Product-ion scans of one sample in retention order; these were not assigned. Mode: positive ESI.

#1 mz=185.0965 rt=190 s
[75.0264,9.90%]
[107.0517,14.53%]
[124.0830,7.92%]
[128.1024,9.90%]
[133.1025,9.57%]
[145.1058,9.57%]
[161.0954,7.92%]
[163.0661,11.22%]
[163.1141,100.00%]
[164.1125,7.92%]
[181.0114,8.58%]
[181.1246,45.87%]
[181.9494,10.23%]
[182.1267,5.28%]

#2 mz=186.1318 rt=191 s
[75.0269,13.10%]
[76.0278,2.97%]
[79.0208,3.59%]
[81.0711,2.60%]
[88.8692,3.09%]
[127.0948,18.30%]
[128.9496,2.60%]
[129.0439,3.96%]
[135.0826,3.46%]
[143.0924,2.97%]
[144.0909,2.22%]
[145.1017,11.74%]
[146.1038,8.78%]
[154.0619,3.59%]
[163.1152,100.00%]
[163.7951,3.46%]
[164.1197,4.70%]
[181.1236,21.51%]
[181.9479,3.09%]
[182.1293,3.09%]
[183.1271,2.60%]
[186.1306,19.29%]

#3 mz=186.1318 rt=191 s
[75.0257,13.12%]
[79.0217,2.61%]
[93.0346,6.98%]
[95.0188,2.79%]
[107.0478,3.16%]
[109.1001,2.79%]
[113.0292,2.61%]
[117.0733,3.16%]
[121.0686,5.59%]
[124.0869,3.16%]
[127.0944,12.57%]
[140.9510,2.98%]
[141.0816,3.16%]
[145.1025,22.25%]
[145.9319,2.79%]
[163.1137,100.00%]
[163.9401,9.41%]
[165.1200,3.82%]
[181.1244,53.81%]
[181.9488,7.45%]
[183.1382,2.98%]
[186.1343,9.59%]

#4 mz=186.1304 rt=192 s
[75.0292,7.95%]
[79.0219,13.11%]
[84.9591,2.89%]
[89.0372,2.68%]
[97.0492,2.99%]
[111.0500,3.30%]
[124.0865,2.79%]
[128.1011,4.23%]
[142.0807,2.99%]
[145.0846,2.99%]
[145.1041,12.59%]
[155.0410,3.51%]
[163.1143,100.00%]
[163.9271,3.20%]
[164.1190,19.92%]
[165.1277,2.99%]
[181.1260,42.21%]
[181.1544,3.61%]
[181.9476,5.06%]
[182.1137,2.58%]
[182.1313,2.68%]
[186.1303,34.89%]

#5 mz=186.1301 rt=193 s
[75.0262,8.34%]
[77.0014,4.62%]
[79.0205,7.32%]
[82.0017,4.11%]
[89.0428,6.16%]
[93.0392,7.06%]
[95.0164,9.50%]
[107.0523,9.11%]
[117.9774,3.59%]
[126.0680,5.39%]
[135.0824,3.21%]
[135.9430,3.08%]
[141.0545,2.95%]
[145.1046,19.38%]
[163.1154,100.00%]
[163.9359,3.47%]
[164.1153,8.22%]
[165.1095,3.59%]
[167.0178,4.24%]
[181.1259,53.91%]
[181.9478,4.11%]
[186.1263,16.56%]

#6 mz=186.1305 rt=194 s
[75.0275,2.41%]
[77.0040,2.04%]
[79.0219,3.70%]
[93.0358,6.48%]
[97.0462,2.41%]
[107.0540,2.59%]
[125.0969,2.13%]
[127.0914,2.22%]
[131.0827,1.94%]
[132.9649,1.94%]
[141.9634,2.04%]
[143.0551,2.69%]
[143.0878,2.13%]
[145.1047,21.77%]
[158.1155,2.69%]
[163.0888,5.93%]
[163.1156,100.00%]
[164.1181,5.93%]
[169.0562,2.41%]
[181.1244,30.37%]
[182.1242,8.15%]
[186.1318,28.98%]

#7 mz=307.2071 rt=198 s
[81.0691,11.11%]
[118.9970,11.41%]
[121.0122,19.22%]
[132.9614,9.91%]
[133.0874,9.61%]
[137.0083,48.35%]
[139.0261,7.50%]
[141.0140,11.71%]
[147.0018,8.11%]
[153.0031,32.12%]
[156.0193,9.61%]
[161.1003,10.21%]
[165.0368,7.21%]
[171.0142,100.00%]
[172.0148,21.31%]
[222.0653,12.31%]
[222.9309,7.21%]
[223.1207,26.12%]
[224.1177,11.41%]
[239.1133,18.01%]
[263.1198,8.41%]
[305.1508,7.80%]

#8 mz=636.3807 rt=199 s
[89.0610,11.21%]
[95.0491,5.29%]
[171.1036,8.67%]
[193.1314,5.50%]
[205.1013,14.16%]
[233.0826,6.34%]
[382.0201,5.92%]
[455.0558,5.92%]
[464.9415,5.92%]
[535.2781,8.03%]
[554.9589,5.50%]
[560.7350,5.50%]
[575.3448,6.56%]
[582.5502,6.34%]
[598.9725,7.19%]
[601.1415,6.34%]
[602.0171,6.34%]
[614.7693,5.29%]
[619.3524,21.98%]
[620.3613,8.46%]
[633.3320,5.71%]
[636.3857,100.00%]

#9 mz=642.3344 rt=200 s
[86.0971,14.62%]
[120.0788,13.45%]
[162.9222,15.20%]
[178.9100,16.96%]
[192.9153,12.86%]
[284.8593,12.86%]
[365.1461,18.12%]
[386.9833,14.62%]
[400.9731,14.03%]
[401.9974,16.37%]
[503.0173,12.86%]
[536.5644,22.80%]
[548.0551,12.86%]
[548.2578,16.96%]
[562.0068,14.62%]
[565.1144,16.37%]
[596.9101,13.45%]
[601.9779,18.12%]
[608.4341,12.28%]
[616.1987,17.54%]
[640.3931,14.03%]
[642.3388,100.00%]

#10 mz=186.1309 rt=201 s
[75.0261,10.42%]
[79.0218,11.28%]
[83.0833,2.98%]
[93.0357,6.70%]
[95.0169,13.62%]
[99.0596,2.87%]
[103.0570,3.62%]
[107.0517,5.74%]
[115.0612,2.55%]
[116.0557,3.72%]
[127.0921,12.23%]
[128.0890,4.15%]
[143.0816,3.62%]
[145.1056,11.70%]
[146.1020,2.66%]
[163.1143,100.00%]
[164.1178,4.04%]
[181.1258,67.97%]
[181.9500,3.41%]
[182.1276,11.07%]
[183.1232,2.98%]
[186.1306,23.51%]

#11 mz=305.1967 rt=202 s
[118.9959,19.04%]
[121.0167,23.13%]
[125.0623,20.41%]
[137.0074,55.76%]
[139.0210,51.03%]
[143.9984,42.19%]
[153.0024,38.09%]
[155.0185,55.08%]
[163.0260,17.00%]
[167.1045,19.73%]
[171.0157,100.00%]
[190.9544,31.98%]
[194.9420,20.41%]
[203.9448,21.09%]
[206.9245,17.69%]
[221.0955,20.41%]
[223.1208,52.39%]
[235.9651,19.04%]
[239.1117,31.30%]
[258.0573,21.09%]
[265.2394,21.77%]
[294.0916,20.41%]

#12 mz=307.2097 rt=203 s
[79.0530,12.40%]
[89.0614,7.28%]
[114.9532,8.36%]
[121.0127,11.05%]
[127.0754,7.01%]
[133.0996,7.55%]
[137.0067,16.44%]
[153.0040,55.81%]
[155.0179,18.87%]
[164.1080,7.01%]
[171.0138,100.00%]
[172.0160,36.11%]
[183.0918,7.01%]
[189.0083,10.24%]
[198.0247,7.28%]
[205.1142,8.62%]
[223.1181,19.95%]
[239.1167,29.37%]
[240.1189,7.01%]
[243.1330,7.55%]
[305.1533,14.82%]
[307.2122,87.60%]

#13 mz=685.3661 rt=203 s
[133.0891,10.89%]
[203.0250,7.45%]
[217.0160,8.02%]
[247.0023,7.74%]
[260.9919,8.02%]
[270.1056,10.31%]
[299.0264,8.59%]
[300.1689,7.45%]
[303.1409,7.45%]
[331.1355,8.59%]
[409.2095,11.18%]
[443.1215,7.45%]
[445.1358,7.74%]
[455.1455,7.17%]
[479.9925,8.02%]
[502.0825,10.03%]
[571.2974,10.60%]
[601.7433,7.17%]
[622.0182,10.60%]
[627.2158,9.45%]
[683.8361,8.02%]
[685.3597,100.00%]

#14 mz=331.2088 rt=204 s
[84.0572,2.78%]
[95.0915,2.61%]
[133.0876,3.02%]
[137.0074,2.70%]
[153.0071,2.61%]
[154.0113,3.11%]
[155.0203,5.31%]
[155.1031,3.19%]
[159.9890,2.45%]
[168.1063,2.53%]
[171.0128,7.76%]
[220.0896,3.27%]
[223.1187,7.11%]
[229.0993,3.11%]
[239.1079,3.02%]
[265.9957,2.61%]
[299.1008,3.27%]
[307.2130,15.60%]
[308.2146,11.44%]
[309.2140,4.09%]
[329.1893,9.64%]
[331.2077,100.00%]

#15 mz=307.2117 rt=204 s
[84.9600,8.51%]
[113.0575,6.15%]
[115.0824,9.45%]
[117.0873,6.38%]
[121.0126,30.03%]
[135.0083,6.15%]
[137.0075,35.45%]
[138.0111,20.80%]
[152.9998,12.77%]
[155.0148,10.64%]
[171.0141,100.00%]
[172.0124,36.18%]
[175.1349,8.51%]
[197.0145,6.85%]
[197.9875,6.15%]
[223.1185,52.25%]
[224.1153,6.38%]
[239.1140,12.77%]
[240.1102,12.52%]
[305.1610,17.26%]
[305.1940,7.33%]
[307.2121,68.55%]

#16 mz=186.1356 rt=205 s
[75.0260,12.99%]
[93.0374,10.48%]
[97.0482,3.19%]
[99.0620,4.10%]
[102.9474,3.64%]
[107.0544,7.40%]
[108.0564,3.76%]
[117.0710,7.75%]
[118.0520,5.58%]
[125.0936,2.85%]
[127.0961,14.36%]
[135.0845,3.30%]
[141.9542,2.85%]
[145.1050,12.99%]
[161.0992,3.19%]
[163.0807,2.73%]
[163.1148,100.00%]
[164.1189,9.80%]
[175.0465,2.96%]
[181.1257,51.81%]
[181.9490,5.47%]
[182.1250,3.99%]

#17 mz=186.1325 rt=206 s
[75.0250,15.31%]
[76.0299,3.83%]
[79.0206,4.98%]
[80.0176,3.45%]
[84.9580,2.39%]
[93.0365,9.19%]
[94.9998,2.97%]
[111.0464,2.49%]
[117.0725,2.78%]
[127.0948,12.82%]
[127.9700,2.68%]
[132.9757,2.49%]
[145.0829,2.97%]
[145.1028,14.73%]
[155.9720,2.78%]
[161.1008,2.68%]
[163.1138,100.00%]
[164.1180,5.17%]
[181.1270,32.45%]
[182.0573,3.06%]
[183.1231,2.39%]
[186.1300,20.19%]

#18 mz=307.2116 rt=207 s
[79.0547,4.44%]
[95.0206,5.01%]
[99.0793,5.30%]
[121.0146,4.58%]
[137.0099,33.81%]
[138.0126,5.73%]
[139.0254,5.44%]
[153.0069,29.52%]
[155.0140,5.44%]
[156.0200,5.16%]
[171.0131,55.32%]
[173.0119,10.03%]
[209.0014,5.87%]
[221.1136,6.02%]
[223.1184,28.66%]
[233.1517,5.01%]
[239.1111,18.20%]
[247.1349,4.73%]
[279.1102,4.73%]
[286.2139,5.01%]
[305.1938,7.88%]
[307.2123,100.00%]

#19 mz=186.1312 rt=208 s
[75.0272,14.16%]
[77.0051,5.61%]
[79.0214,6.62%]
[93.0356,4.44%]
[95.0062,2.76%]
[95.0398,2.43%]
[107.0526,2.51%]
[117.9798,2.35%]
[127.0927,13.49%]
[134.1013,2.18%]
[143.9585,3.60%]
[144.8133,3.52%]
[145.1047,29.15%]
[146.0935,2.85%]
[146.9590,2.09%]
[163.1145,100.00%]
[170.0317,2.35%]
[170.8311,2.68%]
[181.0087,2.93%]
[181.1274,56.79%]
[182.1230,5.53%]
[186.1291,26.71%]

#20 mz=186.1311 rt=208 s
[75.0270,10.44%]
[79.0221,5.00%]
[89.0400,1.32%]
[93.0364,4.56%]
[94.0369,1.87%]
[95.0202,1.54%]
[97.0283,1.37%]
[99.0528,1.92%]
[107.0539,3.24%]
[109.0688,1.98%]
[111.0480,2.09%]
[121.0666,3.74%]
[125.0634,1.32%]
[127.0950,6.54%]
[145.1045,15.39%]
[146.1090,1.98%]
[163.1146,100.00%]
[164.1168,13.46%]
[180.1160,1.59%]
[181.1251,46.02%]
[182.1246,4.40%]
[186.1298,27.00%]

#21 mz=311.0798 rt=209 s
[108.0447,8.76%]
[113.0627,8.76%]
[148.0889,8.27%]
[155.1088,11.68%]
[156.0083,12.16%]
[156.0766,38.94%]
[167.0728,10.22%]
[172.0770,7.54%]
[189.1090,7.79%]
[209.0734,7.79%]
[220.9056,8.76%]
[224.1223,8.03%]
[245.1015,13.87%]
[246.0892,8.27%]
[259.8739,7.06%]
[289.0464,9.25%]
[290.9025,12.16%]
[291.1982,7.06%]
[293.2025,7.79%]
[307.2097,7.54%]
[309.2037,33.33%]
[311.0833,100.00%]

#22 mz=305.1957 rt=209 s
[76.9262,7.31%]
[113.0421,6.79%]
[115.0839,13.57%]
[121.0133,27.69%]
[125.0642,8.62%]
[137.0065,24.02%]
[153.0007,26.10%]
[155.0193,26.37%]
[171.0138,100.00%]
[175.9555,8.87%]
[189.9377,7.31%]
[223.1179,31.32%]
[224.1163,9.14%]
[227.1988,8.09%]
[239.1047,19.85%]
[245.8794,10.18%]
[247.1126,9.40%]
[286.0885,8.62%]
[289.1974,8.36%]
[303.1219,7.83%]
[303.1684,8.36%]
[305.1911,29.49%]

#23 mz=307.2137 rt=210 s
[109.0638,8.03%]
[118.9973,10.09%]
[121.0172,7.80%]
[127.0751,8.72%]
[137.0073,68.55%]
[141.0901,7.57%]
[148.0827,8.26%]
[153.0046,38.77%]
[155.0173,31.20%]
[171.0148,62.84%]
[172.0146,9.17%]
[173.0096,11.47%]
[173.0304,6.88%]
[179.0456,11.69%]
[223.1166,49.07%]
[224.1129,15.14%]
[239.1116,25.46%]
[261.1364,7.57%]
[289.1958,8.95%]
[294.9176,8.72%]
[305.1974,9.86%]
[307.2104,100.00%]

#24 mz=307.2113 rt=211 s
[110.1113,4.04%]
[121.0158,8.76%]
[137.0088,14.72%]
[153.0042,17.98%]
[155.0183,16.41%]
[167.0576,3.59%]
[169.0313,6.85%]
[171.0154,64.40%]
[172.0119,5.06%]
[173.0118,6.85%]
[199.0675,3.15%]
[205.1055,4.94%]
[207.1203,3.37%]
[214.0115,3.59%]
[223.1194,15.95%]
[234.1095,3.71%]
[239.1082,13.60%]
[247.1093,3.59%]
[253.0737,3.26%]
[300.8601,3.82%]
[305.1979,13.82%]
[307.2113,100.00%]

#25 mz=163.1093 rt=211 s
[76.0253,41.19%]
[77.0030,41.19%]
[95.0049,49.02%]
[101.0337,62.74%]
[103.9354,62.74%]
[119.0856,35.30%]
[128.0467,72.56%]
[139.9835,41.19%]
[140.0668,98.05%]
[143.0341,74.51%]
[144.8153,100.00%]
[148.8176,31.37%]
[149.0656,43.14%]
[151.0650,64.70%]
[152.9889,66.65%]
[160.0733,58.84%]
[163.1090,56.88%]

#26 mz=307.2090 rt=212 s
[80.9511,4.19%]
[118.0663,4.19%]
[121.0131,14.55%]
[137.0077,22.28%]
[147.0606,4.06%]
[148.0163,4.46%]
[153.0021,19.01%]
[155.0200,12.32%]
[171.0145,49.27%]
[172.0123,5.24%]
[193.1256,4.59%]
[222.1036,5.90%]
[223.1177,26.34%]
[224.1146,7.86%]
[233.0929,5.90%]
[239.1137,16.25%]
[240.1159,4.98%]
[289.2086,7.34%]
[296.0298,4.32%]
[303.1815,4.98%]
[305.1947,8.12%]
[307.2132,100.00%]

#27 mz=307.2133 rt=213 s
[85.1006,3.81%]
[109.0629,7.14%]
[118.9990,3.81%]
[121.0133,14.17%]
[133.0615,3.69%]
[137.0095,17.14%]
[153.0034,35.96%]
[155.0188,10.83%]
[156.0252,12.85%]
[171.0134,73.00%]
[172.0161,5.36%]
[184.8886,4.52%]
[223.1169,20.12%]
[224.1209,5.47%]
[225.1144,3.81%]
[239.1142,21.55%]
[258.1234,3.69%]
[273.1733,3.93%]
[286.0812,4.88%]
[300.9870,4.64%]
[305.1994,6.79%]
[307.2100,100.00%]

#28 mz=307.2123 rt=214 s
[121.0154,14.71%]
[131.0406,4.06%]
[137.0094,13.18%]
[144.0594,3.35%]
[153.0027,18.97%]
[155.0200,11.05%]
[171.0139,51.90%]
[172.0069,5.48%]
[173.0149,4.26%]
[221.1028,4.06%]
[223.0829,4.26%]
[223.1199,14.40%]
[224.1166,4.36%]
[225.1178,3.65%]
[239.1122,11.05%]
[240.0690,4.06%]
[240.1098,7.40%]
[291.2024,4.06%]
[303.8109,3.65%]
[305.1547,5.07%]
[305.1983,4.26%]
[307.2109,100.00%]

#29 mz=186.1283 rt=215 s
[75.0270,2.36%]
[79.0220,4.65%]
[83.0872,1.65%]
[93.0380,4.13%]
[95.0146,2.95%]
[103.0552,4.13%]
[107.0529,2.06%]
[109.1085,2.65%]
[115.0547,1.83%]
[121.0685,5.77%]
[127.0937,4.42%]
[139.0767,2.24%]
[145.1034,13.96%]
[146.1026,2.12%]
[146.1160,1.89%]
[163.1145,100.00%]
[164.1183,7.37%]
[181.0926,1.94%]
[181.1246,41.31%]
[182.1294,2.53%]
[183.1276,7.13%]
[186.1304,20.57%]

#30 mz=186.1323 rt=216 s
[75.0257,5.52%]
[77.0066,4.86%]
[79.0211,3.24%]
[83.0832,3.05%]
[89.0459,3.43%]
[93.0371,4.95%]
[99.0557,3.62%]
[101.9683,3.05%]
[118.9428,3.05%]
[127.0942,14.66%]
[145.1016,10.86%]
[161.0948,2.67%]
[162.9928,2.57%]
[163.1147,100.00%]
[163.9371,3.24%]
[164.1169,8.95%]
[165.1150,2.48%]
[181.0170,2.57%]
[181.0963,3.91%]
[181.1258,41.14%]
[183.1295,2.48%]
[186.1288,17.81%]

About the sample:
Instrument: maXis
Study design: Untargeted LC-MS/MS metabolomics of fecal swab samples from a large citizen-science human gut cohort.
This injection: run type: blank
Study: AmericanGut3K dataset
